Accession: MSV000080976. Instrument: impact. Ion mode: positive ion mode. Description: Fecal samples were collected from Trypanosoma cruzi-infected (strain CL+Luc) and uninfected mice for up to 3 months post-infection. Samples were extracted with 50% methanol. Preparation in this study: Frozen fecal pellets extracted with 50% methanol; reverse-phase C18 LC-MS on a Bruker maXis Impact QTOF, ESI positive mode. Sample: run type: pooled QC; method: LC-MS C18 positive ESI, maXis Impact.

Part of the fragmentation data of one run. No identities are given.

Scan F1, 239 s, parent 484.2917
[110.078 20; 156.081 22; 206.122 100; 207.124 17; 277.195 21; 318.220 71; 336.232 46; 337.233 15; 438.298 18; 482.287 13]

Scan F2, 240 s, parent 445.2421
[72.087 5; 137.065 67; 138.068 7; 179.075 13; 250.148 100; 251.151 18; 267.174 73; 268.177 13; 445.236 8]

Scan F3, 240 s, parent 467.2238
[86.103 1; 110.077 9; 125.103 1; 156.081 14; 187.150 3; 229.162 1; 450.296 1; 452.195 2; 453.201 1; 467.217 100]

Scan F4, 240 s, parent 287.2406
[127.117 18; 179.013 7; 184.175 100; 185.175 11; 197.970 5; 237.999 3; 238.997 20; 268.231 7; 285.000 3]

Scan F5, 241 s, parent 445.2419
[72.087 8; 137.065 82; 138.068 7; 179.075 16; 250.148 100; 251.151 18; 267.174 64; 268.177 10; 445.236 6]

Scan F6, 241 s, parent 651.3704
[264.127 61; 282.137 44; 311.178 48; 339.173 43; 341.189 63; 359.200 100; 369.185 53; 377.211 40; 387.194 82; 482.268 38]

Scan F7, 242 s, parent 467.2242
[86.102 2; 110.076 19; 120.085 4; 133.105 2; 156.081 37; 157.084 3; 450.298 2; 452.196 3; 465.239 2; 467.218 100]

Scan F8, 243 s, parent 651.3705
[264.126 67; 282.138 44; 311.179 54; 339.173 41; 341.189 71; 359.199 100; 369.184 46; 377.210 38; 387.195 62; 482.268 32]

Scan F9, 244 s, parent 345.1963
[273.171 100; 274.175 11; 345.192 83]

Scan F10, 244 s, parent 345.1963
[273.171 100; 274.174 12]

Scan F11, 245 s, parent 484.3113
[110.076 62; 120.085 23; 156.081 100; 420.292 32; 438.298 84; 439.300 23; 464.317 70; 465.320 20; 466.295 71; 482.328 36]

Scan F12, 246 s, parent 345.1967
[273.171 100; 274.175 11]

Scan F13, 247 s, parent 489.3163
[86.102 28; 116.077 24; 120.086 51; 121.089 5; 199.184 3; 229.159 19; 233.168 100; 234.172 17; 261.164 45; 262.167 11]

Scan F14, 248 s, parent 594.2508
[126.027 20; 208.068 20; 317.229 13; 335.240 69; 336.244 22; 353.251 18; 460.254 54; 461.256 17; 478.264 100; 479.268 26]

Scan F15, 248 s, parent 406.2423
[86.103 20; 100.082 24; 112.117 46; 162.116 12; 169.138 69; 213.164 100; 214.169 12; 313.111 28; 355.122 17; 361.157 20]

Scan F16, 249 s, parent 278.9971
[177.016 22; 181.977 49; 189.016 100; 190.020 8; 193.978 13; 232.987 45; 233.992 6; 235.003 57; 236.006 7; 260.982 14]

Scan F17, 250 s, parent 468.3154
[110.077 48; 120.087 8; 156.081 66; 157.084 5; 285.165 25; 343.168 19; 344.176 100; 345.178 27; 466.293 13; 468.310 26]

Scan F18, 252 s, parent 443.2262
[117.039 6; 126.026 4; 137.062 5; 145.033 33; 146.038 5; 149.064 5; 177.059 100; 178.062 9; 250.150 16; 267.174 19]

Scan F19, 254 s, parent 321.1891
[108.086 71; 126.097 25; 136.081 64; 148.081 35; 150.096 100; 166.092 16; 168.106 56; 178.091 36; 194.085 19; 196.102 33]

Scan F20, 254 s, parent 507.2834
[85.034 17; 126.027 54; 144.107 18; 185.137 16; 203.147 32; 221.159 52; 381.279 19; 382.262 100; 383.264 21; 435.259 24]

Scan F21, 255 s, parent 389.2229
[120.086 4; 123.121 4; 143.075 3; 159.124 3; 171.123 4; 317.197 100; 318.199 15; 331.213 4; 344.117 3]

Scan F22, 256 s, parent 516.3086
[126.027 100; 159.122 23; 161.137 23; 208.068 20; 319.245 21; 337.255 69; 355.267 23; 462.270 65; 463.273 20; 480.279 24]

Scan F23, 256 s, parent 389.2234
[95.092 4; 107.092 6; 133.107 6; 135.123 5; 285.124 4; 309.120 4; 317.197 66; 318.200 6; 331.212 11; 389.218 100]

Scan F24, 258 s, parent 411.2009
[117.038 6; 145.033 36; 147.049 39; 148.052 5; 149.065 5; 177.059 100; 178.063 10; 218.123 4; 235.148 8; 265.159 6]

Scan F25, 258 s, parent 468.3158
[109.108 5; 110.076 57; 156.082 100; 157.083 10; 157.137 6; 180.105 9; 244.171 6; 422.301 9; 466.291 7; 468.309 74]

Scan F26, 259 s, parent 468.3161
[86.104 8; 110.076 71; 111.078 7; 156.081 100; 157.084 8; 157.139 6; 180.106 20; 344.178 7; 422.303 22; 423.306 11]

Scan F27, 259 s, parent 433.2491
[247.090 5; 361.223 81; 362.226 17; 363.235 3; 369.202 4; 375.238 3; 433.244 100]

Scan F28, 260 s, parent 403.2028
[95.091 5; 107.089 3; 109.106 5; 116.077 4; 120.087 6; 175.118 3; 273.171 13; 331.177 100; 332.179 17; 345.187 11]

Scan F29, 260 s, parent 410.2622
[85.034 43; 123.049 54; 145.033 25; 147.049 32; 149.065 27; 163.079 22; 177.059 64; 249.152 72; 351.180 21; 410.257 100]

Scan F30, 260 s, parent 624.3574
[373.179 16; 464.218 11; 465.227 10; 466.236 36; 467.241 22; 468.249 12; 540.007 8; 589.302 5; 591.319 12; 622.030 100]

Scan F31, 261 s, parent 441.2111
[117.038 5; 145.033 33; 146.036 3; 149.065 4; 177.059 100; 178.062 12; 265.158 9]

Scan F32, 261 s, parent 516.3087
[126.027 100; 159.121 21; 161.138 16; 208.067 19; 319.245 21; 337.255 45; 338.259 15; 355.267 30; 462.268 43; 480.278 23]

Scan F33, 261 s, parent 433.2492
[86.103 5; 180.105 5; 229.078 5; 247.089 11; 333.177 6; 351.191 6; 361.222 100; 362.227 21; 363.222 6; 369.199 5]

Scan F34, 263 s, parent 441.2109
[117.039 4; 145.033 33; 146.036 4; 149.065 5; 177.059 100; 178.062 14; 265.158 8]

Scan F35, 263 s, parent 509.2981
[85.033 21; 126.027 38; 144.106 14; 259.195 26; 297.211 15; 330.177 19; 383.292 13; 384.277 100; 385.280 23; 509.290 96]

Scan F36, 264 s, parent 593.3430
[343.168 100; 344.175 72; 345.179 15; 466.236 6; 467.242 6; 468.251 15; 469.258 12; 470.262 3; 591.320 18; 593.335 26]

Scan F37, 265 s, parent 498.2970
[126.027 25; 156.081 8; 184.078 100; 208.068 9; 227.147 8; 319.243 8; 337.257 20; 371.124 14; 462.269 22; 463.272 8]

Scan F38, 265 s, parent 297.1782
[110.065 53; 124.081 88; 125.089 23; 136.080 28; 164.076 58; 211.127 74; 225.142 31; 270.142 34; 283.146 31; 285.162 100]

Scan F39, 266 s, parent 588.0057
[343.169 100; 344.173 15; 466.236 7; 467.243 6]

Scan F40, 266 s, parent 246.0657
[166.069 4; 167.078 5; 182.063 11; 194.065 7; 204.050 6; 212.074 12; 213.084 4; 228.052 100; 229.055 8; 230.046 6]

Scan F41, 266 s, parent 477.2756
[120.087 12; 183.118 9; 199.148 9; 301.157 12; 351.190 15; 369.199 8; 405.250 94; 406.252 22; 475.263 9; 477.270 100]

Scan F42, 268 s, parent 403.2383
[331.213 100; 332.217 16; 403.233 81]

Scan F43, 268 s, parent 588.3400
[343.168 100; 344.173 20; 466.236 7; 467.242 6]

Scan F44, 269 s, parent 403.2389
[331.212 100; 332.215 16; 403.233 77]

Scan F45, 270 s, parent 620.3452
[206.122 30; 277.195 19; 373.179 55; 454.275 19; 464.221 29; 465.228 29; 466.236 100; 467.241 51; 468.250 26; 591.320 34]

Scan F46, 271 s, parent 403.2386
[331.212 100; 332.216 15; 403.233 74]

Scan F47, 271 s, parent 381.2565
[59.059 6; 103.080 16; 131.075 100; 149.095 5; 157.106 9; 185.139 11; 231.143 10; 287.108 10; 315.102 9; 379.180 6]

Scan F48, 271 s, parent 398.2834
[86.103 6; 103.081 23; 120.086 6; 131.075 100; 132.079 6; 133.108 6; 175.139 9; 263.115 4; 331.212 98; 396.245 6]

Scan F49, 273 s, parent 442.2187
[137.065 100; 201.057 20; 250.148 45; 256.062 14; 267.175 23; 291.067 17; 323.095 69; 324.099 22; 439.189 18; 440.190 15]

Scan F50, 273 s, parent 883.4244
[315.136 12; 323.094 55; 324.098 14; 422.161 14; 439.189 46; 440.193 15; 493.199 11; 589.257 18; 617.251 100; 618.253 40]

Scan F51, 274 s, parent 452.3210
[110.077 54; 137.065 16; 156.081 39; 159.123 6; 253.198 14; 281.232 9; 406.311 26; 407.310 7; 450.302 8; 452.314 100]

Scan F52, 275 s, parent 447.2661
[110.076 5; 124.079 6; 136.067 4; 140.113 6; 156.083 3; 253.194 5; 351.191 4; 375.238 100; 376.242 20; 445.257 4]

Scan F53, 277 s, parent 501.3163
[86.102 11; 98.102 29; 116.075 19; 132.086 14; 134.101 21; 217.174 63; 245.169 100; 246.172 22; 273.163 51; 274.168 14]

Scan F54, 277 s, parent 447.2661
[110.076 6; 134.032 6; 136.066 8; 145.107 8; 156.083 7; 351.189 7; 369.202 7; 375.239 100; 376.241 27; 445.265 7]

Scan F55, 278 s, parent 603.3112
[116.075 12; 180.107 70; 200.097 19; 227.106 16; 263.142 31; 303.174 34; 313.179 100; 314.182 19; 341.175 25; 357.180 12]

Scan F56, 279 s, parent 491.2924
[126.028 4; 147.123 4; 209.136 8; 333.223 4; 351.185 5; 369.200 5; 419.265 72; 420.270 15; 489.317 5; 491.285 100]

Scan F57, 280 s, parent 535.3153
[85.034 12; 121.106 10; 126.027 45; 144.106 17; 213.168 11; 249.187 37; 374.203 10; 409.310 18; 410.294 100; 411.295 25]

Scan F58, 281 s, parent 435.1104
[107.091 5; 145.107 5; 147.122 6; 159.120 5; 228.051 80; 229.059 100; 230.063 19; 240.112 5; 253.202 6; 417.092 8]

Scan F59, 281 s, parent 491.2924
[119.091 7; 180.105 7; 245.158 7; 287.169 10; 367.132 46; 368.141 30; 369.197 7; 419.264 100; 420.267 28; 430.297 6]

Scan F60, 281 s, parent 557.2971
[148.009 63; 192.106 38; 288.200 13; 305.189 14; 373.201 20; 396.185 14; 498.217 23; 554.247 100; 555.253 54; 557.290 65]

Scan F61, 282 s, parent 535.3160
[85.035 8; 126.027 22; 144.108 7; 148.009 11; 249.188 19; 410.293 47; 411.296 13; 462.269 10; 463.290 23; 535.308 100]

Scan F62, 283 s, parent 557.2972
[116.076 15; 137.062 15; 148.008 60; 177.059 16; 192.106 38; 305.187 14; 373.199 18; 498.212 13; 554.246 100; 555.249 48]

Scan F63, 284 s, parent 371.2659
[95.091 30; 133.107 25; 145.106 40; 159.122 50; 161.137 29; 211.152 27; 259.173 35; 353.250 64; 355.265 29; 371.261 100]

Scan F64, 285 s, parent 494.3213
[161.065 23; 245.158 71; 246.162 21; 258.191 54; 287.168 100; 304.194 25; 312.199 63; 313.189 28; 330.210 39; 491.285 26]

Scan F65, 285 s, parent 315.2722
[155.148 15; 212.205 100; 213.209 11]

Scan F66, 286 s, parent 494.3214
[136.081 19; 165.061 19; 245.154 36; 258.189 26; 287.169 36; 312.199 100; 313.187 51; 330.211 83; 331.212 19; 376.214 28]

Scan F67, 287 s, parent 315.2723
[155.149 16; 212.205 100; 213.209 13]

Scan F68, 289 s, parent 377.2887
[121.105 42; 147.086 50; 175.081 33; 187.117 44; 201.095 43; 243.179 32; 253.164 39; 271.173 35; 342.244 77; 359.273 100]

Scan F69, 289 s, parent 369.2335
[133.107 12; 145.106 15; 157.106 14; 159.121 17; 173.138 12; 199.152 13; 213.166 12; 227.184 13; 247.170 14; 355.266 100]

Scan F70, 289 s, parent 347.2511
[81.076 16; 95.092 25; 107.091 17; 109.107 19; 121.106 32; 133.105 24; 147.122 15; 247.210 19; 275.204 51; 293.215 100]

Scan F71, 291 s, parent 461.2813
[389.254 92; 390.257 22; 461.275 100]

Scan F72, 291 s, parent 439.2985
[85.034 37; 103.080 24; 123.049 59; 131.076 100; 137.065 12; 144.106 10; 231.115 10; 249.189 23; 277.184 46; 278.189 11]

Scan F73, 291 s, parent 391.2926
[105.076 24; 133.107 31; 145.106 28; 147.122 54; 159.123 28; 161.137 31; 197.136 27; 199.153 24; 355.267 100; 356.271 23]

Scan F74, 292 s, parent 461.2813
[389.254 100; 390.258 22; 461.275 88]

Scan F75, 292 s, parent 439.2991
[103.080 28; 123.050 12; 131.076 100; 132.080 13; 137.065 36; 250.147 9; 277.187 14; 308.073 12; 351.091 14; 382.323 13]

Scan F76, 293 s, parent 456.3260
[103.081 11; 131.076 37; 351.188 3; 369.199 4; 389.254 100]

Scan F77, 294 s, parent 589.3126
[299.143 23; 348.211 21; 392.199 13; 406.215 19; 421.239 22; 464.220 100; 465.227 85; 466.234 98; 467.239 23; 589.304 30]

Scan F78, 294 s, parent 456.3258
[103.080 8; 131.075 39; 132.079 4; 351.187 7; 369.198 5; 389.254 100]

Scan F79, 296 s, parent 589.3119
[299.141 20; 343.167 27; 344.174 11; 348.211 15; 392.201 10; 421.237 16; 464.221 70; 465.226 57; 466.236 100; 467.240 25]

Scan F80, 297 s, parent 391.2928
[107.090 36; 133.107 66; 145.106 42; 147.122 85; 159.123 43; 161.138 51; 213.168 40; 247.174 38; 261.189 43; 355.265 100]

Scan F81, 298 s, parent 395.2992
[147.085 65; 163.080 71; 175.079 48; 175.116 46; 245.194 53; 273.189 64; 330.247 95; 359.272 100; 360.261 42; 377.283 96]

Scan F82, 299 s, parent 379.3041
[72.087 54; 95.091 27; 109.105 21; 119.091 29; 245.194 31; 344.260 84; 345.264 23; 361.286 74; 362.274 100; 363.275 22]

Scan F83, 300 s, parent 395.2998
[147.085 68; 151.081 55; 163.080 76; 175.080 52; 245.195 83; 273.188 56; 330.246 97; 359.273 98; 360.258 56; 377.283 100]

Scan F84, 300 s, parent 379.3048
[72.088 45; 81.075 45; 109.107 51; 133.106 48; 147.084 74; 227.183 49; 245.192 45; 344.260 98; 361.290 64; 362.274 100]

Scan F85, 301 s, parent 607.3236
[148.081 37; 150.097 7; 166.091 100; 167.094 10; 168.107 14; 273.164 23; 291.174 36; 292.175 6; 293.189 13; 482.232 7]

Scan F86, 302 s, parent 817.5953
[159.122 5; 337.256 10; 355.267 100; 356.270 28; 357.273 3; 373.277 65; 374.281 19; 391.287 4]

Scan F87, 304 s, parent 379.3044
[147.085 42; 151.080 27; 163.080 42; 175.080 35; 175.117 23; 245.194 36; 255.178 22; 273.189 42; 344.262 100; 361.288 99]

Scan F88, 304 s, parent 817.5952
[159.122 5; 337.256 12; 355.267 100; 356.270 27; 357.273 3; 373.277 64; 374.280 19; 391.288 3]

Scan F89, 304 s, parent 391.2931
[133.106 26; 135.122 26; 145.106 22; 147.121 34; 159.121 58; 161.137 31; 173.137 27; 337.256 38; 355.266 100; 356.270 28]

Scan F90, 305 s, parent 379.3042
[147.085 46; 151.080 30; 161.101 23; 163.080 41; 175.080 36; 175.116 27; 245.194 40; 273.189 43; 344.262 100; 361.288 98]

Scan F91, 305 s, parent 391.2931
[133.106 20; 135.122 27; 145.106 22; 147.121 31; 159.122 66; 161.137 43; 199.152 21; 337.256 32; 355.266 100; 356.269 28]

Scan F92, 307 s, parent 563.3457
[85.035 9; 126.027 23; 144.106 9; 277.219 21; 379.251 6; 402.234 5; 437.340 8; 438.324 64; 439.326 18; 563.338 100]

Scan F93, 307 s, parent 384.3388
[72.087 13; 81.076 6; 93.076 6; 95.091 7; 107.091 6; 133.106 7; 348.293 100; 349.296 31; 365.319 49; 366.323 17]

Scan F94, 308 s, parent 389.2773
[133.106 29; 147.122 27; 157.106 24; 159.122 35; 197.137 26; 245.158 24; 335.241 78; 353.251 100; 355.266 33; 371.260 26]

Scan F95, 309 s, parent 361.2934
[72.089 11; 81.074 6; 95.091 14; 109.107 6; 306.283 8; 324.294 100; 325.296 26; 326.303 5; 341.319 49; 342.313 8]

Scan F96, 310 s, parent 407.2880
[145.106 24; 159.121 23; 213.169 58; 243.142 34; 307.245 31; 325.258 28; 335.242 33; 353.250 100; 354.255 23; 371.263 36]

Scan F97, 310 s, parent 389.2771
[133.107 37; 135.122 25; 145.106 29; 159.122 54; 161.137 29; 199.152 26; 335.241 34; 353.252 61; 355.266 100; 371.260 26]

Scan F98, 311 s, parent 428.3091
[85.035 31; 121.107 14; 133.106 9; 137.102 10; 144.108 14; 147.121 13; 213.169 10; 231.179 10; 249.189 31; 428.304 100]

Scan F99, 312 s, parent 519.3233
[447.295 54; 448.299 12; 449.302 2; 517.353 2; 519.316 100]

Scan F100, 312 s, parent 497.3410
[103.081 24; 131.075 100; 132.079 6; 149.101 31; 150.104 5; 175.117 6; 189.129 10; 339.266 6; 355.267 7; 464.278 7]

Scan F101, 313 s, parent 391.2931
[133.106 34; 135.122 21; 145.106 27; 147.122 29; 159.122 76; 161.137 25; 173.137 22; 337.256 28; 355.266 100; 356.269 25]

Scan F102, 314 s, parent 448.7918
[124.080 54; 138.096 17; 140.111 44; 159.123 26; 253.195 28; 355.264 39; 356.267 15; 429.233 37; 446.268 30; 447.244 100]

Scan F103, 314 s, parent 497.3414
[103.081 20; 121.108 7; 126.026 7; 131.075 100; 132.079 11; 133.108 6; 149.100 16; 189.131 7; 447.248 6; 495.245 6]

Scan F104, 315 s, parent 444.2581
[122.065 21; 124.081 8; 138.096 100; 139.099 12; 140.111 15; 207.152 14; 235.149 7; 251.180 42; 252.182 9; 279.173 9]

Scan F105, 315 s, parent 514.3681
[103.079 10; 112.117 7; 117.096 8; 131.075 49; 146.102 6; 189.117 6; 259.184 16; 287.178 9; 370.247 7; 447.294 100]

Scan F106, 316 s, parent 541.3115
[116.075 17; 120.086 14; 138.096 57; 207.155 17; 251.179 100; 252.182 14; 263.143 25; 279.174 44; 426.238 19; 451.494 11]

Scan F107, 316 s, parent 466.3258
[85.034 56; 123.049 100; 124.053 6; 144.108 18; 149.065 6; 163.080 10; 277.220 24; 305.215 99; 306.218 28; 407.246 22]

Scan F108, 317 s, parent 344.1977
[135.122 5; 139.028 8; 155.147 10; 222.188 37; 223.175 11; 239.151 100; 240.153 13; 240.199 9; 258.159 7; 344.194 11]

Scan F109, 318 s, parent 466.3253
[85.035 47; 123.049 100; 144.109 13; 163.080 10; 277.219 22; 305.214 90; 306.218 23; 337.227 10; 407.245 14; 466.319 83]

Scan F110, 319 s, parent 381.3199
[151.080 52; 163.080 49; 247.209 18; 257.193 17; 275.205 36; 292.231 31; 346.277 93; 347.281 23; 363.303 100; 364.306 21]

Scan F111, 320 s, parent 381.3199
[135.086 21; 151.081 61; 163.080 58; 247.209 24; 275.205 38; 292.231 33; 346.277 100; 347.282 22; 363.304 91; 364.306 22]

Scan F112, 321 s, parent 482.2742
[86.102 20; 158.101 41; 169.138 21; 176.111 100; 188.147 37; 245.169 24; 289.194 83; 317.184 25; 335.192 93; 353.204 69]

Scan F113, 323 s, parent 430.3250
[85.035 100; 135.122 13; 144.106 22; 147.119 14; 205.199 21; 223.211 27; 287.225 87; 325.241 44; 353.240 20; 389.272 13]

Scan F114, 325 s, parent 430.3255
[85.034 57; 135.121 19; 147.122 19; 161.137 21; 287.227 28; 355.266 100; 356.269 60; 373.279 34; 374.281 23; 411.221 27]

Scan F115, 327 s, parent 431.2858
[145.106 5; 159.122 5; 161.137 4; 213.168 5; 355.266 44; 356.270 17; 357.271 6; 411.224 13; 429.234 17; 431.279 100]

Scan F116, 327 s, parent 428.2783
[147.121 5; 159.123 5; 213.169 6; 227.184 5; 245.158 6; 337.257 5; 355.266 100; 356.271 24; 373.278 9; 411.224 8]

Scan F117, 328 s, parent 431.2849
[145.107 3; 159.122 3; 213.167 3; 355.266 25; 356.271 8; 357.273 4; 411.223 9; 413.307 4; 429.234 11; 431.279 100]

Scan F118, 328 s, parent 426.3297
[147.123 6; 161.137 7; 199.152 6; 213.168 9; 227.185 6; 245.158 9; 337.256 7; 355.266 100; 356.270 32; 373.275 11]
